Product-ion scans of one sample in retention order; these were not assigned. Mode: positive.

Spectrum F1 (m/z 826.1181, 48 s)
622.0289 (100), 188.0703 (30), 623.0314 (12), 205.0975 (9), 146.0606 (3), 189.0732 (3), 540.0074 (2)

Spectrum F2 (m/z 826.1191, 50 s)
622.0281 (100), 188.0701 (30), 623.0315 (14), 205.0962 (10), 189.0736 (4), 624.0352 (2)

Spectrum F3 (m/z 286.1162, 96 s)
144.0445 (100), 145.0476 (16), 286.1197 (10), 103.0541 (7), 214.0979 (6), 107.0523 (5), 164.9908 (5), 93.0745 (5), 156.0773 (5), 135.0548 (5), 220.1273 (5), 177.1452 (4), 241.0932 (4), 165.0540 (4), 100.0349 (4), 209.1351 (4), 146.9973 (4), 139.0568 (4)

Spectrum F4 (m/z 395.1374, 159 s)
156.0101 (100), 395.1359 (90), 204.0435 (68), 272.0598 (41), 192.1020 (30), 124.0875 (24), 224.1005 (18), 186.0329 (16), 279.0933 (15), 99.0461 (15), 157.0804 (14), 108.0429 (14), 206.0363 (14), 148.0751 (14), 123.0793 (13), 283.1599 (13), 250.0592 (13), 125.0809 (12)

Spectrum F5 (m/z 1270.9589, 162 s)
204.0859 (100), 217.1173 (74), 218.1039 (39), 186.0755 (35), 1106.4680 (27), 126.0542 (22), 407.1635 (19), 1107.4637 (15), 546.2391 (15), 364.1681 (14), 366.1385 (13), 138.0529 (13), 964.4097 (11), 346.1500 (11), 569.2192 (10), 168.0663 (10), 946.4084 (10), 219.1148 (9)

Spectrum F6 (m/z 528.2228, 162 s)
150.0777 (100), 164.0574 (40), 136.0601 (28), 362.0831 (21), 439.1200 (8), 151.0808 (7), 259.1495 (6), 226.1176 (6), 250.0983 (6), 133.0502 (6), 243.0361 (5), 283.1918 (5), 344.2043 (5), 128.0917 (5), 231.1005 (5), 184.0677 (5), 264.1368 (5), 259.0316 (4)

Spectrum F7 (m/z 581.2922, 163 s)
501.3351 (100), 581.2897 (38), 502.3428 (28), 197.0997 (10), 503.3421 (10), 441.3405 (10), 102.0922 (9), 118.0685 (7), 379.1095 (7), 368.1598 (7), 110.0654 (7), 302.1935 (7), 367.1367 (7), 213.1243 (7), 463.4684 (6), 253.1348 (6), 136.0766 (6), 184.1654 (6)

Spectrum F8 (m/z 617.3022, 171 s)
540.0032 (100), 288.0851 (92), 430.1580 (82), 477.9854 (75), 313.1134 (74), 244.0921 (62), 258.1421 (62), 129.1014 (58), 385.1410 (58), 363.1880 (56), 86.0963 (53), 360.1164 (52), 185.0587 (50), 173.1271 (48), 302.0960 (45), 427.1891 (45), 240.1431 (43), 276.1530 (42)

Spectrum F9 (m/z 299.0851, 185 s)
255.0963 (100), 213.0476 (51), 299.0841 (35), 214.0559 (32), 211.1217 (18), 256.0959 (16), 222.1100 (13), 223.1300 (11), 212.1270 (10), 173.0278 (9), 180.0809 (8), 227.0657 (8), 240.0335 (7), 120.0795 (6), 130.0681 (5), 174.0372 (5), 131.0620 (5), 155.0576 (5)

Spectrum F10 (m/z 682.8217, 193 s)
622.0314 (100), 494.2300 (19), 278.1540 (18), 129.1029 (18), 623.0339 (15), 244.0937 (14), 288.0810 (10), 430.1594 (10), 201.1228 (10), 359.1187 (10), 270.1090 (9), 428.2155 (9), 213.1297 (8), 187.0716 (8), 258.1424 (8), 483.1818 (7), 311.1772 (7), 313.1138 (7)

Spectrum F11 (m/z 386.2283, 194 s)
112.1117 (100), 225.1974 (27), 273.1456 (13), 197.2023 (7), 160.0607 (5), 226.1963 (4), 234.0751 (4), 154.1557 (3), 253.1924 (3), 131.0027 (3), 324.1650 (3), 146.0625 (3), 105.0731 (3), 207.1154 (3), 113.1180 (3), 227.1369 (3), 140.1049 (2), 384.1975 (2)

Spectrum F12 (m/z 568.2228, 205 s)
197.1182 (100), 198.1220 (15), 196.1136 (11), 142.0837 (3), 171.0742 (3), 110.0707 (2), 130.0864 (2), 355.1242 (2), 120.0822 (2), 215.1028 (2)

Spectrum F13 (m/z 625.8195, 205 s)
623.0326 (100), 624.0341 (26), 622.0305 (24), 541.0099 (14), 540.0085 (8), 558.0164 (3), 559.0238 (3), 542.0097 (3), 477.9914 (3), 478.9916 (2), 475.9924 (2), 415.9722 (2), 393.9745 (2), 331.9557 (2)

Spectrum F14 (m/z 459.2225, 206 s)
185.1078 (100), 213.1001 (27), 298.1867 (26), 158.0956 (21), 112.1107 (19), 186.1093 (16), 159.0941 (16), 168.0774 (15), 144.0784 (12), 120.0814 (11), 297.1023 (10), 144.1027 (8), 140.0667 (7), 130.1056 (7), 110.0712 (7), 146.0652 (7), 162.0934 (7), 157.1018 (6)

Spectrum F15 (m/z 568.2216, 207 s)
197.1181 (100), 198.1199 (17), 196.1127 (11), 84.0823 (3), 383.1174 (2), 181.0586 (2), 182.0919 (2), 212.1248 (2)

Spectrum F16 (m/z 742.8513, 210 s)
273.1258 (100), 372.1949 (42), 204.0972 (41), 187.0726 (40), 317.1251 (38), 474.2469 (36), 246.0890 (35), 186.0891 (34), 318.1413 (32), 274.1292 (31), 676.8175 (30), 158.0899 (30), 110.0719 (29), 252.1080 (26), 203.0826 (25), 365.1920 (25), 449.1788 (24), 228.1362 (23)

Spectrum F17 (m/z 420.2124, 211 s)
146.0954 (100), 112.1126 (29), 249.1599 (25), 294.1549 (24), 193.0961 (22), 259.1823 (15), 120.0825 (15), 307.1294 (14), 160.0558 (11), 293.1526 (9), 295.1542 (9), 188.1436 (8), 147.0999 (7), 130.0661 (7), 418.2270 (7), 177.0577 (7), 207.1092 (6), 275.0982 (6)

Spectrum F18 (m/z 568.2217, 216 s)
197.1182 (100), 198.1219 (15), 196.1117 (10)

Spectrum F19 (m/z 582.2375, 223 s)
211.1332 (100), 212.1374 (20), 210.1257 (12), 213.1448 (3), 197.1165 (2)

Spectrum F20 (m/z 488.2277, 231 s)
183.1028 (100), 184.1046 (13), 182.0949 (12), 486.3151 (4), 199.0984 (3)

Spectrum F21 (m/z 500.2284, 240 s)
197.1181 (100), 196.1120 (11), 198.1221 (11), 213.1128 (7), 414.3383 (4), 181.0872 (3), 485.4102 (3)

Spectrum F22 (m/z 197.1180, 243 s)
197.1173 (100), 155.0862 (42), 182.0918 (27), 154.0750 (20), 195.1045 (17), 168.0940 (13), 180.0826 (13), 137.0565 (8), 181.0858 (8), 167.0870 (7), 156.0859 (7), 161.0230 (6), 166.0700 (6), 134.0055 (6), 136.0449 (6), 101.9501 (5), 166.9523 (5)

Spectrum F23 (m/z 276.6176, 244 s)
183.1026 (100), 197.1170 (52), 184.1061 (25), 182.0983 (19), 198.1227 (11), 137.0460 (9), 272.1365 (7), 174.0898 (6), 171.1009 (6), 209.1197 (5), 135.0945 (4), 92.0580 (4), 118.0791 (4), 246.1444 (3), 266.0639 (3), 170.0954 (3), 164.9757 (3), 185.1104 (3)

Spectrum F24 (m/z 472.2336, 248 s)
183.1024 (100), 184.1058 (13), 182.0958 (11)

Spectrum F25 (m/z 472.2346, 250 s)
183.1028 (100), 182.0958 (15), 184.1043 (14)

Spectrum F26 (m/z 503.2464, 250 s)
197.1182 (100), 198.1224 (18), 196.1119 (12), 213.1123 (4), 272.1278 (3)

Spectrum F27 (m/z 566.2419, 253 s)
211.1338 (100), 212.1370 (15), 210.1277 (11), 197.1188 (4)

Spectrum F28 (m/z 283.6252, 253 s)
197.1185 (100), 211.1333 (18), 198.1232 (16), 196.1109 (15), 214.1211 (7), 183.1059 (4), 158.0932 (4), 91.0562 (3), 212.1419 (3), 119.0721 (3), 195.1041 (3), 168.0896 (2), 104.0564 (2), 98.0590 (2)

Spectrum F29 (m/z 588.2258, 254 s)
211.1329 (100), 197.1201 (20), 210.1274 (20), 212.1391 (16), 462.2585 (10), 506.2539 (8), 570.2178 (6), 213.1392 (5), 478.2577 (5), 189.0939 (5), 248.1890 (5), 385.1158 (5), 240.1304 (5), 364.1566 (5), 107.0471 (4), 130.0858 (4), 496.9026 (4), 105.0677 (4)

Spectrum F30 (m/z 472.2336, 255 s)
183.1025 (100), 184.1056 (12), 182.0965 (10)

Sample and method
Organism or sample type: Mus musculus
Mass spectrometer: impact
Sample: extract: methanol-water (1:1); health: healthy; method: C18 RP-UHPLC, Bruker Maxis Impact, positive ESI; material: caecum tissue
Project: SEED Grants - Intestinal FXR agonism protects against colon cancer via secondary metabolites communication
